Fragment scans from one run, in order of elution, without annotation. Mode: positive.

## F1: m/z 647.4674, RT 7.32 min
135.001 12
185.085 15
226.959 14
248.135 9
283.260 9
339.151 10
424.298 9
429.776 11
454.324 20
487.264 11
535.264 9
536.646 8
539.379 10
547.354 14
561.398 10
573.335 8
577.417 9
601.450 9
602.671 11
642.896 8
645.479 10
647.472 100

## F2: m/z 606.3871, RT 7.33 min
180.954 35
184.892 48
189.053 36
218.108 31
219.178 39
237.850 32
250.007 32
259.848 36
260.169 33
262.140 39
283.260 30
296.303 41
313.194 31
317.030 32
363.682 30
375.197 31
521.303 34
537.389 100
541.091 43
603.429 49
604.408 53
604.452 77

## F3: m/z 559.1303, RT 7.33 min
106.949 38
120.875 42
157.142 40
173.080 59
184.890 35
197.084 55
200.860 38
207.031 46
212.168 43
215.124 48
239.138 39
252.942 35
316.712 49
351.165 43
358.147 45
374.226 46
391.059 36
441.315 45
479.293 38
499.964 65
523.268 53
559.138 100

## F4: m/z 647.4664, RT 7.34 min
189.059 15
190.131 17
198.966 14
211.062 14
242.924 15
285.825 13
292.911 13
319.189 14
355.846 17
469.324 12
479.258 16
483.341 12
488.320 12
488.381 14
538.409 13
562.379 15
562.415 15
581.485 13
612.389 16
624.953 22
645.507 12
647.475 100

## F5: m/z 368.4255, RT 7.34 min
123.104 13
133.107 16
146.108 10
155.986 2
184.887 11
191.013 12
205.005 7
268.267 14
309.997 8
355.081 7
368.427 100

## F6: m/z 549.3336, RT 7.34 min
184.893 95
217.129 62
221.946 72
225.098 62
258.155 83
265.068 76
296.330 71
297.153 79
305.149 57
333.251 66
371.831 57
377.196 69
419.996 69
431.842 76
437.213 69
438.201 71
457.955 62
489.323 95
513.801 84
546.363 100
547.370 95
547.408 55

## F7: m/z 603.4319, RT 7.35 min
145.065 46
158.966 58
184.884 40
195.005 52
197.012 49
200.141 52
218.150 52
224.883 53
229.126 40
246.142 49
248.141 41
274.142 53
292.156 41
293.146 41
375.174 40
397.217 41
430.243 41
458.278 49
485.992 42
487.392 53
537.389 100
538.390 84

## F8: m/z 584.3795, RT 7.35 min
153.059 41
206.124 51
226.000 33
227.163 47
232.825 41
254.864 49
293.183 35
317.197 33
340.164 39
378.206 44
419.156 33
420.306 32
422.259 36
435.252 32
448.860 51
465.267 32
515.385 32
555.266 44
581.307 36
582.296 36
582.394 33
584.380 100

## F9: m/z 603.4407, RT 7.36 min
128.958 18
145.082 11
146.064 12
158.963 12
174.055 11
201.128 12
206.187 15
228.143 20
245.109 11
246.145 11
249.139 11
256.144 11
274.149 19
292.165 11
458.982 11
484.383 11
484.418 11
517.377 15
518.370 13
542.347 15
601.470 12
603.444 100

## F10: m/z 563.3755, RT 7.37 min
135.121 24
158.963 26
196.027 22
203.998 19
217.081 34
226.956 25
240.918 26
279.271 20
282.279 22
325.169 20
358.144 22
363.235 25
438.247 22
521.212 19
546.089 25
559.453 19
560.296 21
560.416 44
561.406 51
561.479 20
561.771 28
563.379 100

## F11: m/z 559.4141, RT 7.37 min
110.032 19
158.971 21
166.090 29
168.197 15
184.165 16
252.885 15
262.905 16
271.116 15
281.291 17
282.269 14
319.143 15
370.317 20
371.241 19
409.261 17
420.221 18
492.573 15
512.246 19
514.618 22
528.759 27
557.399 21
557.491 15
559.417 100

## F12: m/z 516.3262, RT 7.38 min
97.133 32
102.068 38
118.069 29
121.057 31
137.116 31
143.015 60
157.067 34
175.126 38
176.038 29
202.123 49
206.124 33
248.134 79
249.132 31
262.128 31
317.169 50
325.312 32
344.192 65
345.197 36
404.207 81
437.489 34
456.312 97
516.331 100

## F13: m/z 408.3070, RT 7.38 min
129.988 58
133.086 39
135.103 52
139.120 46
148.111 43
150.092 36
166.085 58
166.123 79
175.814 46
176.144 37
178.126 100
184.901 56
194.128 61
204.103 96
206.148 57
221.049 48
222.114 61
233.077 44
250.185 98
251.191 52
324.340 44
343.133 43

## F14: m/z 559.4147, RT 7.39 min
135.163 7
169.086 6
184.895 8
195.781 9
205.165 7
209.115 11
215.129 8
216.926 8
227.199 6
250.170 8
270.189 10
279.231 9
281.293 7
301.208 21
302.214 6
386.112 7
414.337 6
423.069 10
502.704 6
555.847 6
557.322 9
559.418 100

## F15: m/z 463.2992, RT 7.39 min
128.854 100
156.070 94
172.123 100
172.988 86
173.119 39
221.061 69
233.074 57
243.939 86
281.871 10
283.782 76
371.244 51
376.880 25
379.097 51
383.328 65
385.197 67
434.198 82
434.240 65

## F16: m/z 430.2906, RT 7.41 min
133.093 79
133.132 26
135.045 38
149.057 42
184.890 63
186.900 40
194.996 40
227.141 40
265.142 15
311.300 100
312.292 30
318.165 31
319.181 38
320.758 9
359.204 46
375.312 35
427.337 80
428.346 40
430.293 83

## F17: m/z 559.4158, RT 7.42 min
109.073 36
155.067 25
184.890 30
187.102 31
239.080 27
247.129 25
261.132 30
283.259 29
301.207 100
302.215 25
333.181 28
335.193 36
371.148 27
394.202 34
437.147 31
456.358 34
474.349 44
475.340 25
480.343 36
507.329 31
519.405 28
557.366 25

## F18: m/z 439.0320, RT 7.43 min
107.031 4
117.060 5
125.016 21
127.013 5
140.027 14
143.007 42
144.010 7
145.004 17
153.023 16
154.020 5
155.024 5
231.027 5
244.030 5
245.041 58
246.042 15
247.039 14
279.004 5
280.011 100
281.008 12
282.008 32
283.020 10

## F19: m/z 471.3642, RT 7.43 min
116.053 6
128.150 10
128.964 6
172.117 23
173.119 7
174.110 10
177.119 8
186.087 6
234.156 8
235.074 6
250.063 8
257.162 8
285.061 6
289.026 9
383.332 8
385.169 7
393.972 9
416.807 8
429.284 7
436.706 7
465.832 7
471.368 100

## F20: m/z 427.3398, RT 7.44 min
125.097 33
127.109 26
139.987 26
184.938 25
200.857 26
208.999 37
270.182 22
276.229 29
311.297 35
337.134 34
393.037 23
424.379 38
425.290 18
427.343 100

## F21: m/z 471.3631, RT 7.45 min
116.053 14
128.148 11
156.110 12
172.115 39
173.114 9
184.895 9
201.114 13
245.143 7
251.131 12
255.840 8
259.120 11
282.132 10
304.113 11
306.133 16
340.839 8
358.301 9
362.200 11
365.259 11
365.297 8
386.154 9
469.332 9
471.366 100

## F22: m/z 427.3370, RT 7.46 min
156.137 4
184.887 9
243.898 7
280.856 8
311.306 10
325.693 8
358.154 10
370.818 7
373.006 9
379.437 3
382.312 5
394.194 7
417.206 12
425.237 5
427.339 100

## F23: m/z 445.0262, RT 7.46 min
125.017 21
126.020 16
127.015 29
143.006 56
143.087 13
145.004 66
146.011 33
153.019 14
155.018 31
167.038 14
172.925 16
184.066 14
245.040 35
246.043 32
247.037 73
248.040 18
270.048 15
281.008 43
282.004 100
283.010 36
284.006 59
286.018 31

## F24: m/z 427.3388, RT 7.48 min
123.118 15
135.116 12
185.898 17
186.890 14
219.766 12
261.937 8
283.065 14
297.771 6
305.263 14
311.296 15
318.922 11
328.981 4
359.101 15
383.001 4
385.201 10
424.503 9
425.327 3
425.504 12
427.341 100

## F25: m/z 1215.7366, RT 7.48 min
207.159 28
212.963 30
234.873 24
265.956 22
311.017 25
348.997 24
463.092 24
472.840 31
501.772 24
538.243 25
564.245 34
590.136 28
672.076 22
709.436 22
848.524 22
852.534 24
906.451 22
918.180 25
1210.951 22
1211.346 24
1213.702 22
1215.750 100

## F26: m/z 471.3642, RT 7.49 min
116.052 79
129.991 100
131.959 51
172.115 87
182.901 92
197.965 64
264.864 83
285.028 45
306.126 85
334.815 57
336.240 79
345.248 75
469.344 91
469.386 66

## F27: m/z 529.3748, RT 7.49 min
123.115 26
128.953 22
140.134 19
158.983 27
199.165 30
287.854 18
297.984 20
323.270 20
336.226 24
346.292 17
393.160 22
397.298 22
405.196 21
428.197 23
439.877 21
472.533 17
473.177 16
482.365 16
482.395 30
484.380 24
511.354 20
529.374 100

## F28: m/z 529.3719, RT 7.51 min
143.013 35
143.106 26
153.012 22
155.067 25
184.982 26
192.106 23
197.976 35
225.883 22
251.191 21
283.259 22
313.151 23
342.270 25
357.145 21
421.808 20
475.374 20
482.395 31
483.375 20
487.308 23
526.326 34
527.345 22
527.377 25
529.378 100

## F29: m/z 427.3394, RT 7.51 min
157.014 31
158.965 25
225.178 22
255.786 40
294.199 28
310.291 25
311.295 46
312.310 29
321.325 24
324.344 28
351.122 7
366.309 23
377.208 26
395.349 26
424.494 16
425.339 23
427.338 100

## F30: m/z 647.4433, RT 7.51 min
129.055 41
130.154 27
135.070 25
155.018 31
163.051 20
190.122 19
250.183 33
253.882 25
283.262 32
289.155 20
291.886 29
299.859 21
300.159 22
303.135 20
367.144 48
486.320 23
510.165 22
513.295 24
535.311 25
644.421 26
645.460 28
647.439 100

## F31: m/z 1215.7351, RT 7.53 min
106.881 66
200.854 75
215.146 69
287.138 56
334.934 66
408.197 59
421.244 56
450.163 52
453.823 52
531.338 50
559.672 66
572.895 67
732.843 53
806.784 52
837.219 64
937.681 100
968.450 55
991.258 53
1103.835 61
1193.256 64
1205.090 52
1214.164 52

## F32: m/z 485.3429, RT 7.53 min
129.993 100
148.077 77
172.112 87
186.006 62
187.137 28
192.139 60
242.960 83
252.979 94
299.056 43
313.042 64
343.121 74
370.205 62
371.404 47
385.142 85
442.117 66
443.340 55
452.454 43
483.357 89

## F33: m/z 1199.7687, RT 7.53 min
207.913 25
219.172 26
226.952 23
301.885 23
321.978 31
362.931 29
382.825 24
415.792 26
450.779 20
461.115 28
502.797 21
505.205 20
626.594 20
732.434 20
749.014 25
789.729 25
842.543 26
923.601 22
960.039 20
980.702 23
1185.747 26
1199.755 100

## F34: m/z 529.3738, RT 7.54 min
121.103 29
124.120 32
184.862 28
189.059 27
212.165 23
255.228 35
284.261 26
305.158 29
324.791 26
335.043 39
342.286 29
347.796 25
357.138 19
367.728 31
430.415 25
441.263 19
460.389 15
490.868 31
529.373 100

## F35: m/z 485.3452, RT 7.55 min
121.103 9
129.053 25
147.042 32
159.050 14
172.091 33
226.949 36
234.013 5
255.222 14
334.017 20
359.009 17
421.174 21
458.371 26
482.281 17
482.696 23
483.501 9
485.346 100

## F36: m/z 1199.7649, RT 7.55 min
219.171 31
226.954 26
242.938 32
265.962 29
320.854 29
330.118 24
398.894 30
438.266 25
443.264 24
463.211 24
537.360 24
559.681 25
570.753 25
572.352 28
685.457 26
731.604 25
754.088 24
799.485 26
921.562 28
956.748 24
1013.975 26
1199.774 100

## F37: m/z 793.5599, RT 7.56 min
151.972 17
158.962 16
180.991 13
206.132 16
261.087 13
381.323 15
388.861 12
389.313 15
420.162 13
435.189 16
452.823 14
500.292 16
542.326 14
565.653 15
622.411 13
635.543 18
687.929 14
720.653 16
726.730 14
747.174 17
751.407 14
793.562 100

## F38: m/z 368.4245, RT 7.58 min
157.046 30
174.049 31
184.884 24
202.964 19
221.078 20
234.958 20
245.027 30
260.939 18
273.727 19
288.194 3
296.120 3
310.304 17
324.338 21
327.152 15
352.183 16
352.220 11
366.317 23
368.424 100

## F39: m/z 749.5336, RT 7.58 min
161.019 15
185.887 13
222.106 16
226.946 13
235.059 14
295.169 13
301.885 13
303.991 13
321.860 15
363.169 13
392.287 13
407.205 15
451.468 15
533.321 18
545.092 13
566.156 15
677.295 15
694.380 14
709.377 14
712.365 13
726.322 13
749.533 100

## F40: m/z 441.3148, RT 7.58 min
108.107 17
124.893 9
211.076 23
226.021 20
233.110 15
245.034 13
250.853 25
284.120 26
311.153 19
320.138 18
335.678 3
347.143 17
359.153 15
414.673 15
418.683 19
427.398 25
441.316 100

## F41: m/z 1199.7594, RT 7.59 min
243.944 14
276.914 16
340.787 15
353.143 20
368.186 15
381.277 23
388.857 17
400.892 15
442.234 19
449.184 14
467.225 17
483.173 14
491.865 21
517.333 18
537.404 15
561.095 25
573.112 21
703.546 14
788.460 15
921.618 16
980.359 15
1199.766 100

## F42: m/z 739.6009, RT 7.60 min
144.151 6
149.135 6
191.004 6
243.943 11
270.972 7
278.865 6
287.178 8
288.198 7
320.281 6
346.362 7
351.821 7
381.297 100
382.303 35
383.312 15
385.239 28
386.240 8
404.219 6
648.444 6
727.090 6
736.484 8
737.436 8
737.504 14

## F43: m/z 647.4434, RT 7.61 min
119.090 19
158.966 20
161.060 19
165.055 16
218.914 18
359.224 19
363.170 23
365.194 17
378.144 23
378.229 20
423.203 18
461.243 22
473.246 17
500.293 21
525.295 22
587.392 18
631.452 18
644.400 17
644.744 17
645.514 21
645.558 21
647.445 100

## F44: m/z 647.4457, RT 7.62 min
119.051 57
139.074 55
145.106 50
154.102 53
185.079 60
259.104 45
343.125 45
349.131 52
367.129 51
393.226 48
423.202 100
515.294 45
535.317 48
536.335 84
561.394 51
579.599 50
591.397 53
601.440 47
612.427 47
644.406 50
645.434 57
645.501 48

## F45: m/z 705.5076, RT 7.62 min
158.965 28
175.959 20
184.892 26
188.113 27
243.939 26
262.088 25
283.135 27
294.937 22
305.159 26
330.046 21
400.016 27
484.772 22
537.324 24
559.357 25
569.362 24
570.362 28
619.407 39
659.457 23
673.531 27
701.975 21
703.503 64
705.503 100

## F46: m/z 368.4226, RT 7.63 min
222.130 9
299.135 11
312.134 17
324.329 15
352.841 13
366.317 16
368.422 100

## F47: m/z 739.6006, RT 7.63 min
156.947 30
175.953 29
180.104 28
181.954 43
208.950 30
270.140 33
279.121 28
321.126 27
362.931 35
381.200 28
381.298 74
382.234 33
382.409 28
383.196 35
385.230 62
386.229 28
426.152 33
460.133 31
487.242 27
736.496 35
737.435 33
737.490 100

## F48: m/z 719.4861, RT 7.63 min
191.142 38
242.852 49
243.942 31
260.098 37
260.162 41
285.824 30
289.233 26
293.173 26
304.141 30
315.908 29
351.194 34
381.295 53
391.811 40
451.220 32
461.757 27
658.420 27
667.902 47
673.443 31
686.438 28
716.436 39
717.420 30
719.492 100

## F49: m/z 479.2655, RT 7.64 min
117.963 7
184.895 8
202.924 12
203.177 10
221.164 9
251.062 9
288.691 7
321.151 11
359.074 9
368.213 8
402.684 10
403.259 12
410.279 11
456.771 13
474.754 11
477.268 4
479.266 100

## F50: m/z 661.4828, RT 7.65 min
184.881 10
233.201 10
244.975 9
252.876 21
258.163 10
258.812 13
332.803 8
356.183 9
361.234 9
362.200 9
381.297 10
439.343 12
469.051 9
500.845 9
537.656 8
575.400 9
576.379 10
587.773 13
595.985 10
647.755 15
659.442 8
661.488 100

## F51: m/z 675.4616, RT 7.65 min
129.988 17
265.959 17
269.865 17
312.303 21
313.119 18
316.205 15
319.124 15
368.289 20
371.294 18
412.888 20
437.976 19
455.351 15
471.213 17
472.800 19
507.369 16
631.462 15
646.747 17
654.550 16
672.441 21
672.493 16
673.484 16
675.467 100

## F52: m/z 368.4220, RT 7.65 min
97.129 12
149.062 24
184.887 17
205.861 26
227.084 24
283.253 28
288.039 30
311.294 22
313.031 17
324.347 16
325.317 32
366.153 11
366.203 15
366.313 22
368.423 100

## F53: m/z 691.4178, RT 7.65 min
118.970 48
149.026 57
197.973 47
226.949 47
285.828 47
293.172 48
311.291 43
341.210 47
350.780 45
376.860 59
381.303 46
390.260 46
505.340 50
521.243 45
581.292 50
637.299 53
652.906 46
653.312 84
658.395 64
661.365 53
689.487 45
691.427 100

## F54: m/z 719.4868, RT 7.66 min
158.965 66
185.095 70
192.081 77
236.092 61
243.948 59
262.891 61
277.118 80
292.178 75
293.191 100
295.111 64
327.866 64
334.174 66
337.003 58
352.351 59
377.861 67
385.249 67
397.235 58
413.256 64
433.161 62
650.427 59
717.452 72
717.633 59

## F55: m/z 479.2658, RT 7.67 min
115.125 33
116.053 39
157.101 35
175.009 22
184.898 33
191.029 32
222.083 29
251.052 36
265.969 31
266.011 13
277.100 21
295.019 23
322.054 23
327.246 23
393.219 13
393.677 19
437.289 27
446.871 28
455.801 30
477.273 20
477.312 26
479.271 100

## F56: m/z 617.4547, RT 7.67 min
172.988 9
184.890 7
202.123 8
211.094 8
230.994 7
240.959 12
259.921 9
260.123 7
294.125 9
294.148 8
310.343 8
334.086 8
387.180 7
388.960 9
417.271 7
428.230 7
437.064 8
441.339 7
473.866 9
475.253 9
497.470 9
617.462 100

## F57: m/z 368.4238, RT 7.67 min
190.836 4
198.938 7
248.285 15
256.305 13
265.330 10
282.272 14
307.276 12
324.315 8
338.151 9
350.169 16
352.176 11
368.428 100

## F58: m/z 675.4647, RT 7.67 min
113.054 14
184.890 14
268.866 19
280.899 13
291.223 14
301.218 13
323.355 18
344.786 13
355.204 14
385.181 14
385.228 12
394.155 12
399.284 13
407.230 13
471.227 15
505.309 14
508.800 14
574.498 14
672.906 12
673.433 20
673.495 14
675.465 100

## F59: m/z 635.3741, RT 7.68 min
105.070 32
182.089 32
187.077 32
193.086 33
205.085 84
211.102 31
212.110 35
233.086 49
251.089 75
269.106 46
283.258 48
325.147 32
353.119 35
366.253 31
515.552 34
576.344 33
615.248 32
625.375 33
632.445 67
633.156 32
633.452 77
635.380 100

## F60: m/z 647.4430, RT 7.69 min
118.123 20
126.054 18
137.059 22
150.074 19
156.105 27
176.072 39
183.067 21
184.889 31
213.081 19
242.852 23
252.888 22
284.148 21
285.148 19
305.148 23
381.114 23
498.855 19
532.637 19
535.322 59
590.407 50
591.405 45
645.480 19
647.447 100

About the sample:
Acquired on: maXis
Run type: standard
Method: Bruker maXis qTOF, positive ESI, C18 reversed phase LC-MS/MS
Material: natural product library compound MLS001142796
Project: NIH Natural Products Library
Accession: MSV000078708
